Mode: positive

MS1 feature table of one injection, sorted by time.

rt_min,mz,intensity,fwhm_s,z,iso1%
17.50,651.402,3.7e1,6,1,35
17.50,547.391,2.9e1,4,-,-
17.50,838.565,5.8e1,3,-,-
17.50,691.416,5.3e1,4,-,-
17.50,859.592,4.9e1,5,-,-
17.50,836.583,3.9e1,4,-,-
17.50,507.358,2.9e1,6,-,-
17.50,634.395,2.5e1,6,-,-
17.51,686.442,9.8e1,7,1,56
17.51,828.504,5.1e1,6,1,62
17.51,720.451,2.6e1,3,-,-
17.51,760.476,2.5e1,5,-,-
17.51,171.149,2.3e1,7,-,-
17.52,748.444,8.8e1,7,-,-
17.52,731.449,6.0e1,6,-,-
17.52,742.480,2.7e1,4,-,-
17.53,229.137,2.5e1,4,-,-
17.54,552.480,3.0e1,3,-,-
17.54,170.095,2.5e1,20,-,-
17.55,188.955,5.5e1,6,-,-
17.55,236.961,5.3e1,8,-,-
17.55,102.090,4.8e1,4,-,-
17.55,391.284,5.0e1,4,-,-
17.56,889.536,2.4e1,10,-,-
17.57,955.612,8.6e1,12,-,-
17.57,889.514,2.3e1,14,-,-
17.58,182.188,1.0e2,5,-,-
17.58,848.494,5.6e1,15,-,-
17.58,190.957,5.3e1,16,-,-
17.58,929.554,3.6e1,5,-,-
17.60,146.980,8.7e1,12,-,-
17.60,342.262,7.6e1,6,-,-
17.60,105.954,6.8e1,4,-,-
17.60,888.532,5.1e1,7,-,-
17.60,111.091,3.6e1,3,-,-
17.61,112.086,3.6e1,5,-,-
17.61,960.555,3.0e1,5,-,-
17.61,975.536,2.8e1,10,1,93
17.62,677.359,4.3e1,5,-,-
17.62,188.959,3.3e1,4,-,-
